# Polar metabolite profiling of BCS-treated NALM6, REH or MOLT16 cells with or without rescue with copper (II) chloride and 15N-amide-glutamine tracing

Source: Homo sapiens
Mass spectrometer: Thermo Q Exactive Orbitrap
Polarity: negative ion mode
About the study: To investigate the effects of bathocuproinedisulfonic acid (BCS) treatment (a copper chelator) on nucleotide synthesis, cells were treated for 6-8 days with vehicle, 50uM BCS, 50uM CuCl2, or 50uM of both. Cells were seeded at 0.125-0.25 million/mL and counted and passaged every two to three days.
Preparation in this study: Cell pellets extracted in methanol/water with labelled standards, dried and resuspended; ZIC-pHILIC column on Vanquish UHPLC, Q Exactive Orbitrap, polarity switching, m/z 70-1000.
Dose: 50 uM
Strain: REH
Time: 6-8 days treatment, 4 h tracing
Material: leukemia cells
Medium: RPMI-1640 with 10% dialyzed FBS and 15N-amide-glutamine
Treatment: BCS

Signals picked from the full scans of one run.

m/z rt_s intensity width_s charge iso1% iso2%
292.074 526 8.7e5 13 1 13 38
305.052 526 8.6e5 16 - - -
439.149 526 8.5e5 12 - - -
380.065 526 6.1e5 21 1 22 -
402.118 526 5.8e5 15 - - -
506.982 526 3.1e5 15 - - -
139.053 526 2.5e5 25 - - -
397.079 526 2.3e5 7 - - -
562.954 526 2.3e5 15 - - -
321.066 526 2.2e5 28 - - -
523.100 526 1.9e5 9 - - -
293.070 526 1.7e5 22 - - -
379.089 526 1.7e5 29 - - -
353.054 528 1.7e6 20 - - -
336.063 528 1.4e6 17 - - -
211.002 528 8.6e5 15 - - -
233.067 528 6.0e5 16 - - -
234.063 528 5.7e5 15 - - -
179.021 528 5.0e5 20 - - -
155.037 528 4.0e5 18 - - -
352.058 528 4.0e5 14 - - -
143.037 528 3.8e5 20 - - -
237.062 528 3.1e5 18 - - -
129.032 528 3.1e5 28 - - -
391.089 528 3.0e5 15 - - -
294.084 528 2.6e5 12 - - -
74.025 528 2.5e5 26 - - -
165.021 528 2.5e5 25 - - -
280.973 528 2.4e5 8 - - -
447.139 528 2.3e5 13 - - -
185.113 528 2.0e5 23 - - -
374.090 528 1.8e5 10 - - -
432.062 528 1.7e5 16 - - -
166.016 528 1.4e5 9 - - -
368.089 529 2.0e5 10 - - -
440.153 529 1.7e5 13 - - -
369.085 529 8.0e5 11 1 20 -
215.057 529 5.4e5 16 - - -
310.067 529 4.1e5 16 - - -
448.124 529 3.5e5 16 - - -
373.045 529 2.1e5 10 - - -
116.037 529 1.7e5 10 - - -
156.014 529 1.7e5 7 - - -
355.035 529 1.5e5 9 - - -
219.052 529 1.4e5 12 - - -
484.020 529 1.4e5 18 - - -
256.096 530 1.7e6 13 1 11 -
197.023 530 1.4e6 13 - - -
125.026 530 9.4e5 22 - - -
280.029 530 4.8e5 18 1 6 -
331.089 530 3.8e5 10 - - -
223.000 530 2.5e5 11 - - -
451.091 530 2.2e5 15 - - -
469.102 530 2.2e5 16 - - -
345.068 530 1.9e5 12 - - -
131.056 530 1.8e5 10 - - -
122.026 530 1.8e5 25 - - -
422.144 532 9.7e5 10 1 24 3
353.071 532 5.8e5 9 - - -
284.042 532 3.3e5 14 - - -
357.068 532 6.7e5 13 1 13 -
154.064 532 6.2e5 22 - - -
187.024 532 6.1e5 12 - - -
269.015 532 4.4e5 16 - - -
664.119 532 4.3e5 12 - - -
252.034 532 3.6e5 15 - - -
145.007 532 3.5e5 6 - - -
226.050 532 3.1e5 12 - - -
152.997 532 3.0e5 18 - - -
143.109 532 2.5e5 25 - - -
123.011 532 2.1e5 20 - - -
73.030 532 1.6e5 6 - - -
164.058 532 1.6e5 15 - - -
316.117 532 1.5e5 12 - - -
268.019 532 1.5e5 12 - - -
75.009 533 9.6e5 23 - - -
165.035 533 7.3e5 9 - - -
155.002 533 3.7e5 23 - - -
382.068 533 3.6e5 20 - - -
191.039 533 3.4e5 18 - - -
138.988 533 3.2e5 29 - - -
367.069 533 2.6e5 10 - - -
165.054 533 2.3e5 10 - - -
78.959 533 1.6e5 12 - - -
151.005 535 1.4e6 18 - - -
334.047 535 1.4e6 3 - - -
212.076 535 9.3e5 32 - - -
163.075 535 8.9e5 18 - - -
381.049 535 6.8e5 3 1 10 -
306.052 535 3.6e5 3 - - -
193.036 535 3.5e5 16 - - -
141.021 535 2.8e5 25 - - -
378.068 535 2.7e5 22 - - -
159.031 535 2.4e5 19 - - -
92.048 535 2.3e5 13 - - -
153.032 535 2.2e5 23 - - -
380.053 535 1.7e5 3 - - -
383.065 536 1.6e6 19 1 14 -
291.073 536 1.4e6 29 - - -
439.091 536 1.4e6 11 1 18 -
377.054 536 5.0e5 12 - - -
382.081 536 4.3e5 16 - - -
438.094 536 4.0e5 11 - - -
364.070 536 3.0e5 22 - - -
170.011 536 2.3e5 16 - - -
109.042 536 2.0e5 29 - - -
137.026 536 1.7e5 25 - - -
186.042 536 1.6e5 19 - - -
167.036 536 1.5e5 20 - - -
334.078 538 1.8e6 19 1 14 -
287.042 538 3.9e5 18 - - -
321.081 538 3.3e5 16 - - -
228.001 538 2.0e5 10 - - -
212.003 538 1.9e5 10 - - -
165.099 538 1.9e5 6 - - -
229.036 538 1.8e5 22 - - -
138.016 538 1.5e5 9 - - -
168.014 539 2.0e6 13 - - -
255.993 539 4.8e5 10 - - -
419.065 539 3.9e5 11 1 16 -
133.042 539 3.0e5 12 - - -
271.058 539 2.7e5 15 - - -
381.085 539 2.4e5 13 - - -
402.014 539 2.4e5 9 - - -
98.025 539 2.3e5 23 - - -
135.058 539 2.1e5 25 - - -
407.084 539 1.5e5 18 - - -
435.079 540 1.7e6 18 1 21 -
401.058 540 4.1e5 13 1 18 -
168.045 541 9.8e5 12 - - -
335.063 541 8.3e5 17 - - -
346.057 541 7.0e5 9 1 13 31
157.125 541 4.1e5 28 - - -
327.132 541 3.7e5 15 - - -
219.176 541 2.9e5 25 - - -
281.471 541 2.4e5 10 - - -
377.073 541 2.0e5 16 - - -
167.000 541 1.7e5 9 - - -
115.078 541 1.6e5 19 - - -
418.068 541 1.4e5 10 - - -
363.039 542 9.9e5 12 1 15 -
465.070 542 3.9e5 10 1 23 -
320.965 542 1.8e5 18 - - -
383.048 542 1.3e6 10 1 17 -
71.014 542 1.2e6 6 - - -
130.016 542 1.1e6 38 - - -
563.949 542 7.8e5 20 - - -
409.044 542 6.7e5 10 - - -
155.001 542 3.7e5 10 - - -
379.033 542 3.0e5 13 - - -
166.056 542 2.9e5 23 - - -
362.042 542 2.7e5 11 - - -
168.055 542 2.4e5 13 - - -
445.044 542 2.0e5 9 - - -
383.986 543 6.0e5 15 1 15 -
333.028 543 2.9e5 7 - - -
391.033 544 1.5e6 10 - - -
390.037 544 4.7e5 10 - - -
276.073 544 4.3e5 23 - - -
408.060 544 3.9e5 13 - - -
110.026 544 3.4e5 25 - - -
137.037 544 3.1e5 23 - - -
698.080 544 2.2e5 7 1 21 -
259.978 544 2.0e5 7 - - -
106.997 544 1.8e5 25 - - -
338.017 545 1.7e5 8 - - -
540.055 545 1.6e6 10 1 21 6
341.073 545 6.9e5 10 1 11 -
102.020 545 5.9e5 28 - - -
151.053 545 5.0e5 10 - - -
121.031 545 3.9e5 34 - - -
407.064 545 2.5e5 12 - - -
121.042 545 2.5e5 10 - - -
116.037 545 2.4e5 13 - - -
91.022 545 2.3e5 26 - - -
251.078 545 1.7e5 10 - - -
73.570 545 1.6e5 6 - - -
274.972 545 1.5e5 15 - - -
450.078 545 1.5e5 7 - - -
348.063 546 8.3e5 7 - - -
347.043 546 7.4e5 7 - - -
317.033 546 6.1e5 9 1 5 -
278.999 546 4.4e5 6 - - -
316.036 546 3.3e5 6 - - -
88.988 547 7.4e5 28 - - -
193.025 547 6.9e5 9 - - -
390.050 547 5.6e5 9 1 20 -
131.000 547 4.2e5 9 - - -
389.034 547 4.1e5 11 - - -
429.049 547 3.9e5 8 - - -
217.036 547 3.6e5 13 - - -
448.079 547 2.8e5 8 - - -
441.090 547 2.8e5 8 - - -
664.100 547 2.7e5 10 1 36 -
116.985 547 2.5e5 10 - - -
392.037 547 2.4e5 11 - - -
373.058 547 2.4e5 4 - - -
303.054 547 2.0e5 6 - - -
233.031 547 1.8e5 8 - - -
346.047 547 1.8e5 7 - - -
